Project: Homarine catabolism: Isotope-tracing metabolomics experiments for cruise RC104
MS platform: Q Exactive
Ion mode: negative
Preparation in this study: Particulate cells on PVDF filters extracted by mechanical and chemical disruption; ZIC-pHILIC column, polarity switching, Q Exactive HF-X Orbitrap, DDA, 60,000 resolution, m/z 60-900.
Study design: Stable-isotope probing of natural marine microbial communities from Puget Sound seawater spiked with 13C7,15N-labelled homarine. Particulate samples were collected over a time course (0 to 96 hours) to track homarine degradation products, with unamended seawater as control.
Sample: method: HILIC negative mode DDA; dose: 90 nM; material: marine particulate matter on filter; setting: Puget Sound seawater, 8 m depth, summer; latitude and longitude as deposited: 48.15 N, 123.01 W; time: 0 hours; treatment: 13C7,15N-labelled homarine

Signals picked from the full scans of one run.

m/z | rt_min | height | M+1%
192.9718 | 9.47 | 1.6e4 | -
130.0399 | 9.49 | 8.9e4 | -
134.0348 | 9.49 | 8.7e4 | -
133.0508 | 9.49 | 8.0e4 | -
122.0347 | 9.49 | 7.7e4 | -
163.0615 | 9.49 | 7.6e4 | -
171.0667 | 9.49 | 7.5e4 | -
287.7052 | 9.49 | 7.5e4 | -
118.0398 | 9.49 | 7.5e4 | -
159.0666 | 9.49 | 7.0e4 | -
150.0662 | 9.49 | 6.9e4 | -
107.0238 | 9.49 | 6.8e4 | -
106.9424 | 9.49 | 6.8e4 | -
331.6548 | 9.49 | 6.7e4 | -
110.0347 | 9.49 | 6.5e4 | -
248.7406 | 9.49 | 6.5e4 | -
186.0776 | 9.49 | 5.3e4 | -
175.0616 | 9.49 | 4.7e4 | -
111.0551 | 9.49 | 4.6e4 | -
149.0458 | 9.49 | 4.4e4 | -
146.0712 | 9.49 | 4.4e4 | -
172.0619 | 9.49 | 3.8e4 | -
90.0084 | 9.49 | 3.4e4 | -
116.0241 | 9.49 | 3.1e4 | -
345.7186 | 9.49 | 3.0e4 | -
198.0778 | 9.49 | 2.8e4 | -
187.0617 | 9.49 | 2.7e4 | -
173.0823 | 9.49 | 2.6e4 | -
100.0391 | 9.49 | 2.6e4 | -
227.2011 | 9.49 | 2.1e4 | -
161.0822 | 9.49 | 2.0e4 | -
101.0343 | 9.49 | 1.8e4 | -
115.0388 | 9.49 | 1.7e4 | -
156.0556 | 9.49 | 1.6e4 | -
112.9843 | 9.49 | 1.6e4 | -
135.0300 | 9.49 | 1.5e4 | -
158.0461 | 9.49 | 1.5e4 | -
225.0886 | 9.49 | 1.4e4 | -
99.9245 | 9.49 | 1.3e4 | -
148.0505 | 9.51 | 9.1e4 | -
285.7074 | 9.51 | 4.4e4 | -
212.0171 | 9.51 | 3.5e4 | -
155.9993 | 9.51 | 2.2e4 | -
347.7161 | 9.51 | 1.4e4 | -
89.0132 | 9.51 | 1.3e4 | -
248.9728 | 9.51 | 1.2e4 | -
300.6846 | 9.53 | 3.8e4 | -
123.9008 | 9.53 | 2.7e4 | -
164.0820 | 9.53 | 1.9e4 | -
200.0933 | 9.53 | 1.6e4 | -
93.0332 | 9.55 | 7.8e4 | -
243.7547 | 9.55 | 5.5e4 | -
298.6866 | 9.55 | 4.6e4 | -
239.7599 | 9.55 | 4.1e4 | -
255.7354 | 9.55 | 4.0e4 | -
258.7326 | 9.55 | 3.0e4 | -
63.9912 | 9.55 | 2.3e4 | -
262.7279 | 9.55 | 2.0e4 | -
146.0349 | 9.55 | 2.0e4 | -
210.0777 | 9.55 | 1.4e4 | -
125.8986 | 9.55 | 1.2e4 | -
259.7311 | 9.57 | 9.2e4 | -
241.7575 | 9.57 | 7.8e4 | -
162.8399 | 9.57 | 3.0e4 | -
94.9125 | 9.57 | 2.5e4 | -
165.0772 | 9.57 | 1.9e4 | -
183.0667 | 9.57 | 1.8e4 | -
228.0694 | 9.57 | 1.8e4 | -
61.1149 | 9.59 | 9.2e4 | -
296.6887 | 9.59 | 5.0e4 | -
125.0344 | 9.59 | 3.4e4 | -
165.8935 | 9.59 | 2.3e4 | -
133.0589 | 9.59 | 2.0e4 | -
132.9513 | 9.59 | 1.4e4 | -
176.8164 | 9.62 | 8.0e4 | -
226.8791 | 9.62 | 4.3e4 | -
136.8618 | 9.62 | 3.6e4 | -
261.7289 | 9.62 | 3.5e4 | -
177.0772 | 9.62 | 3.3e4 | -
189.0774 | 9.62 | 3.3e4 | -
260.7301 | 9.62 | 3.3e4 | -
144.0556 | 9.62 | 2.9e4 | -
133.0395 | 9.62 | 2.9e4 | -
152.9466 | 9.62 | 2.7e4 | -
152.0455 | 9.62 | 2.4e4 | -
164.0455 | 9.62 | 1.9e4 | -
150.0298 | 9.62 | 1.7e4 | -
116.0340 | 9.62 | 1.3e4 | -
162.0776 | 9.62 | 1.3e4 | -
208.7858 | 9.64 | 6.5e4 | -
228.8769 | 9.64 | 5.2e4 | -
245.8076 | 9.64 | 2.2e4 | -
166.9270 | 9.64 | 1.6e4 | -
93.0081 | 9.66 | 5.3e4 | -
215.7806 | 9.66 | 4.1e4 | -
180.8122 | 9.66 | 3.3e4 | -
163.8954 | 9.66 | 2.8e4 | -
117.0192 | 9.66 | 1.6e4 | -
208.9404 | 9.66 | 1.3e4 | -
457.8663 | 9.66 | 1.3e4 | -
201.8014 | 9.68 | 5.0e4 | -
159.0666 | 9.68 | 3.9e4 | -
212.1319 | 9.68 | 2.8e4 | -
61.0258 | 9.68 | 2.2e4 | -
217.7782 | 9.68 | 1.5e4 | -
184.9335 | 9.68 | 1.5e4 | -
132.0191 | 9.68 | 1.4e4 | -
213.7834 | 9.70 | 7.2e4 | -
153.8675 | 9.70 | 3.9e4 | -
252.7391 | 9.70 | 2.9e4 | -
214.7826 | 9.70 | 2.4e4 | -
193.8148 | 9.70 | 2.2e4 | -
151.9502 | 9.70 | 1.6e4 | -
61.0026 | 9.70 | 1.5e4 | -
119.0602 | 9.70 | 1.3e4 | -
211.7858 | 9.72 | 4.1e4 | -
212.7849 | 9.72 | 2.0e4 | -
93.0439 | 9.72 | 1.7e4 | -
118.9505 | 9.72 | 1.4e4 | -
294.6905 | 9.72 | 1.3e4 | -
135.8936 | 9.74 | 3.1e4 | -
156.9967 | 9.74 | 1.3e4 | -
160.9534 | 9.74 | 1.3e4 | -
61.0199 | 9.74 | 1.3e4 | -
201.8577 | 9.76 | 8.9e4 | 17
155.8646 | 9.76 | 3.2e4 | -
203.9021 | 9.76 | 2.3e4 | -
150.9494 | 9.78 | 4.2e4 | -
187.0968 | 9.78 | 3.2e4 | -
164.8378 | 9.78 | 2.7e4 | -
129.0545 | 9.78 | 1.5e4 | -
248.9729 | 9.78 | 1.4e4 | -
61.0166 | 9.81 | 7.7e4 | -
208.7889 | 9.81 | 2.8e4 | -
216.7798 | 9.81 | 2.0e4 | -
212.8758 | 9.81 | 1.6e4 | -
171.1382 | 9.81 | 1.5e4 | -
206.1624 | 9.81 | 1.3e4 | -
84.0190 | 9.81 | 1.3e4 | -
61.0102 | 9.81 | 1.3e4 | -
186.9238 | 9.83 | 4.4e4 | -
156.8724 | 9.83 | 3.1e4 | -
116.8922 | 9.83 | 2.2e4 | -
207.8983 | 9.83 | 1.8e4 | -
141.0003 | 9.85 | 5.3e4 | -
157.0509 | 9.85 | 3.7e4 | -
140.8714 | 9.85 | 3.5e4 | -
69.0081 | 9.85 | 1.9e4 | -
202.0727 | 9.85 | 1.4e4 | -
121.0283 | 9.87 | 3.3e4 | -
185.9271 | 9.87 | 3.0e4 | -
206.7913 | 9.87 | 2.0e4 | -
141.0658 | 9.87 | 1.7e4 | -
80.9289 | 9.87 | 1.2e4 | -
138.8744 | 9.89 | 6.2e4 | -
164.8384 | 9.89 | 5.4e4 | -
216.7905 | 9.89 | 4.8e4 | -
146.8656 | 9.89 | 3.8e4 | -
253.0925 | 9.89 | 2.7e4 | -
137.8907 | 9.89 | 1.9e4 | -
158.8695 | 9.89 | 1.4e4 | -
96.9207 | 9.91 | 3.0e4 | -
154.8745 | 9.93 | 4.2e4 | -
116.8923 | 9.93 | 4.0e4 | -
222.7836 | 9.93 | 2.4e4 | -
61.0365 | 9.93 | 2.3e4 | -
132.8990 | 9.93 | 2.0e4 | -
163.8385 | 9.93 | 1.2e4 | -
268.7617 | 9.94 | 2.1e4 | -
138.8744 | 9.96 | 7.2e4 | -
168.8353 | 9.96 | 3.7e4 | -
289.0694 | 9.96 | 3.0e4 | -
188.8471 | 9.96 | 2.1e4 | -
76.9576 | 9.96 | 1.7e4 | -
258.9820 | 9.96 | 1.6e4 | -
190.8160 | 9.96 | 1.2e4 | -
118.8893 | 9.96 | 1.2e4 | -
178.8330 | 9.98 | 5.9e4 | -
136.8763 | 10.01 | 7.9e4 | -
171.8311 | 10.01 | 5.7e4 | -
175.8393 | 10.01 | 4.3e4 | -
314.9052 | 10.01 | 2.0e4 | -
270.7590 | 10.01 | 1.8e4 | -
105.0180 | 10.01 | 1.4e4 | -
215.0320 | 10.03 | 6.0e4 | -
114.8943 | 10.03 | 3.6e4 | -
171.8298 | 10.03 | 3.5e4 | -
222.8143 | 10.03 | 3.3e4 | -
174.8277 | 10.03 | 1.6e4 | -
61.1149 | 10.05 | 7.8e4 | -
312.9082 | 10.05 | 6.2e4 | -
224.8114 | 10.05 | 5.6e4 | -
159.0665 | 10.05 | 3.5e4 | -
73.0281 | 10.05 | 3.1e4 | -
180.0658 | 10.05 | 2.7e4 | -
217.0293 | 10.05 | 2.3e4 | -
168.8837 | 10.05 | 1.8e4 | -
123.0188 | 10.05 | 1.5e4 | -
165.0771 | 10.05 | 1.2e4 | -
132.0654 | 10.07 | 1.9e4 | -
196.0639 | 10.07 | 1.6e4 | -
225.8122 | 10.07 | 1.6e4 | -
96.9207 | 10.09 | 5.7e4 | -
166.8339 | 10.09 | 4.2e4 | -
61.1150 | 10.11 | 8.7e4 | -
96.9529 | 10.11 | 2.3e4 | -
173.8281 | 10.11 | 2.1e4 | -
228.8057 | 10.11 | 2.0e4 | -
185.9487 | 10.11 | 1.8e4 | -
172.8312 | 10.11 | 1.5e4 | -
108.0554 | 10.11 | 1.3e4 | -
157.8618 | 10.11 | 1.3e4 | -
174.8600 | 10.11 | 1.2e4 | -
212.2362 | 10.13 | 2.2e4 | -
131.0351 | 10.15 | 7.5e4 | -
159.0665 | 10.15 | 4.5e4 | -
157.0510 | 10.15 | 3.6e4 | -
211.9117 | 10.15 | 2.2e4 | -
198.0779 | 10.15 | 2.0e4 | -
149.0458 | 10.15 | 1.8e4 | -
152.0455 | 10.15 | 1.4e4 | -
136.8620 | 10.17 | 8.1e4 | -
208.9340 | 10.17 | 6.3e4 | -
252.9412 | 10.17 | 2.9e4 | -
212.9474 | 10.17 | 2.6e4 | -
216.9336 | 10.17 | 2.1e4 | -
313.9081 | 10.17 | 1.3e4 | -
129.0909 | 10.17 | 1.3e4 | -
210.9310 | 10.19 | 2.4e4 | -
180.8587 | 10.19 | 2.2e4 | -
258.9209 | 10.19 | 2.1e4 | -
186.8499 | 10.19 | 2.1e4 | -
98.9727 | 10.21 | 4.8e4 | -
330.9187 | 10.21 | 3.1e4 | -
197.9572 | 10.21 | 1.9e4 | -
286.9117 | 10.21 | 1.7e4 | -
123.0187 | 10.21 | 1.1e4 | -
212.9393 | 10.23 | 9.2e4 | 22
154.9928 | 10.23 | 4.3e4 | -
96.9531 | 10.23 | 2.6e4 | -
164.9356 | 10.23 | 1.5e4 | -
69.0081 | 10.23 | 1.3e4 | -
246.0568 | 10.26 | 7.2e4 | -
74.9606 | 10.26 | 3.8e4 | -
332.9157 | 10.26 | 2.0e4 | -
232.9241 | 10.26 | 1.5e4 | -
328.1684 | 10.26 | 1.2e4 | -
116.0026 | 10.28 | 5.1e4 | -
71.0125 | 10.28 | 1.8e4 | -
202.0727 | 10.28 | 1.8e4 | -
254.9381 | 10.28 | 1.5e4 | -
100.0390 | 10.28 | 1.3e4 | -
244.0823 | 10.30 | 3.0e4 | -
283.6315 | 10.30 | 1.3e4 | -
148.8627 | 10.32 | 6.0e4 | -
198.9536 | 10.32 | 4.9e4 | -
302.0243 | 10.32 | 2.4e4 | -
61.0048 | 10.32 | 2.2e4 | -
96.9849 | 10.32 | 1.8e4 | -
61.0037 | 10.32 | 1.5e4 | -
195.9348 | 10.32 | 1.4e4 | -
117.9997 | 10.34 | 4.3e4 | -
130.0497 | 10.34 | 2.3e4 | -
156.9899 | 10.34 | 1.6e4 | -
184.8933 | 10.34 | 1.4e4 | -
158.8456 | 10.36 | 9.1e4 | -
61.1150 | 10.36 | 9.1e4 | -
166.8321 | 10.36 | 4.4e4 | -
207.8460 | 10.36 | 1.3e4 | -
116.0026 | 10.38 | 6.7e4 | -
258.1344 | 10.38 | 2.6e4 | -
97.2155 | 10.38 | 1.8e4 | -
61.0166 | 10.40 | 8.2e4 | -
171.0666 | 10.40 | 3.4e4 | -
163.0270 | 10.40 | 1.8e4 | -
174.8280 | 10.40 | 1.5e4 | -
98.9726 | 10.42 | 7.4e4 | -
462.9890 | 10.42 | 1.4e4 | -
212.2363 | 10.42 | 1.1e4 | -
69.0081 | 10.44 | 2.5e4 | -
66.0084 | 10.44 | 2.2e4 | -
84.0190 | 10.44 | 1.6e4 | -
80.0241 | 10.44 | 1.4e4 | -
145.0509 | 10.46 | 6.3e4 | -
171.0033 | 10.46 | 1.4e4 | -
178.8579 | 10.49 | 1.6e4 | -
149.0456 | 10.49 | 1.4e4 | -
110.9156 | 10.49 | 1.4e4 | -
197.9724 | 10.50 | 3.1e4 | -
159.0765 | 10.50 | 2.3e4 | -
127.9422 | 10.50 | 2.0e4 | -
123.9481 | 10.53 | 5.2e4 | -
144.9689 | 10.53 | 3.7e4 | -
106.9215 | 10.53 | 3.4e4 | -
130.9950 | 10.53 | 1.8e4 | -
183.9507 | 10.53 | 1.6e4 | -
123.6765 | 10.53 | 1.2e4 | -
168.8837 | 10.53 | 1.2e4 | -
193.9783 | 10.55 | 3.6e4 | -
110.8977 | 10.55 | 3.4e4 | -
290.0728 | 10.55 | 2.4e4 | -
196.0642 | 10.55 | 1.9e4 | -
95.9845 | 10.55 | 1.3e4 | -
96.9208 | 10.57 | 8.2e4 | -
108.9185 | 10.57 | 2.9e4 | -
76.9576 | 10.57 | 1.2e4 | -
61.0168 | 10.59 | 7.0e4 | -
108.9007 | 10.59 | 5.3e4 | -
98.9476 | 10.59 | 2.0e4 | -
286.8797 | 10.59 | 1.5e4 | -
150.8865 | 10.59 | 1.2e4 | -
217.0479 | 10.61 | 8.0e4 | -
291.0665 | 10.61 | 6.1e4 | -
125.9452 | 10.61 | 4.9e4 | -
195.9754 | 10.61 | 4.6e4 | -
61.9902 | 10.61 | 3.1e4 | -
177.8591 | 10.61 | 1.4e4 | -
187.0607 | 10.61 | 1.3e4 | -
246.0463 | 10.61 | 1.2e4 | -
173.0812 | 10.61 | 1.2e4 | -
61.1150 | 10.63 | 8.2e4 | -
116.0027 | 10.63 | 7.8e4 | -
131.0338 | 10.63 | 4.5e4 | -
253.0926 | 10.63 | 3.5e4 | -
112.9980 | 10.63 | 2.4e4 | -
96.7222 | 10.63 | 2.2e4 | -
97.9728 | 10.63 | 2.0e4 | -
181.0709 | 10.63 | 1.9e4 | -
184.0065 | 10.65 | 4.8e4 | -
211.2787 | 10.65 | 2.2e4 | -
119.0337 | 10.65 | 1.9e4 | -
96.9524 | 10.65 | 1.8e4 | -
224.0068 | 10.65 | 1.6e4 | -
172.0620 | 10.65 | 1.5e4 | -
114.9005 | 10.65 | 1.4e4 | -
169.0063 | 10.65 | 1.3e4 | -
167.0122 | 10.67 | 9.0e4 | -
61.9838 | 10.67 | 3.4e4 | -
96.9857 | 10.67 | 2.0e4 | -
91.9654 | 10.67 | 2.0e4 | -
174.8279 | 10.67 | 1.5e4 | -
132.0290 | 10.67 | 1.4e4 | -
130.9241 | 10.67 | 1.2e4 | -
112.9843 | 10.69 | 5.0e4 | -
110.9332 | 10.69 | 3.9e4 | -
116.0340 | 10.69 | 3.4e4 | -
87.0074 | 10.69 | 3.4e4 | -
284.2674 | 10.69 | 1.5e4 | -
250.0484 | 10.72 | 5.7e4 | -
96.9528 | 10.72 | 2.3e4 | -
219.0449 | 10.74 | 2.8e4 | -
61.9780 | 10.74 | 1.6e4 | -
146.0712 | 10.74 | 1.3e4 | -
132.9529 | 10.76 | 1.3e4 | -
128.9180 | 10.76 | 1.3e4 | -
105.0180 | 10.78 | 3.5e4 | -
328.1683 | 10.78 | 1.5e4 | -
130.8605 | 10.78 | 1.3e4 | -
204.8247 | 10.80 | 1.6e4 | -
146.0237 | 10.80 | 1.5e4 | -
173.8281 | 10.80 | 1.4e4 | -
130.8970 | 10.82 | 3.4e4 | -
61.0168 | 10.84 | 7.6e4 | -
96.9623 | 10.84 | 5.1e4 | -
212.0544 | 10.84 | 4.2e4 | -
159.0664 | 10.84 | 4.0e4 | -
61.9839 | 10.84 | 3.9e4 | -
130.8784 | 10.84 | 3.0e4 | -
128.8816 | 10.84 | 2.9e4 | -
96.9861 | 10.84 | 2.4e4 | -
172.0274 | 10.84 | 2.1e4 | -
144.0555 | 10.84 | 2.1e4 | -
249.0548 | 10.84 | 2.0e4 | -
61.0256 | 10.84 | 1.6e4 | -
149.0456 | 10.84 | 1.6e4 | -
209.8432 | 10.84 | 1.6e4 | -
99.9245 | 10.84 | 1.2e4 | -
170.9128 | 10.86 | 8.2e4 | -
63.9912 | 10.86 | 6.2e4 | -
198.9536 | 10.86 | 5.5e4 | -
160.0605 | 10.86 | 4.3e4 | -
61.1153 | 10.86 | 4.2e4 | -
202.8276 | 10.86 | 1.9e4 | -
605.5356 | 10.86 | 1.2e4 | -
110.9332 | 10.88 | 5.1e4 | -
168.8311 | 10.88 | 2.3e4 | -
174.0762 | 10.88 | 1.7e4 | -
132.0290 | 10.88 | 1.5e4 | -
205.8490 | 10.88 | 1.5e4 | -
162.0764 | 10.88 | 1.4e4 | -
137.9439 | 10.90 | 3.7e4 | -
167.0777 | 10.90 | 1.9e4 | -
123.6749 | 10.90 | 1.2e4 | -
118.0034 | 10.90 | 1.2e4 | -
96.9507 | 10.92 | 2.3e4 | -
130.9157 | 10.92 | 1.3e4 | -
92.0492 | 10.92 | 1.2e4 | -
100.9697 | 10.94 | 3.7e4 | -
130.9561 | 10.94 | 3.3e4 | -
160.9050 | 10.94 | 3.1e4 | -
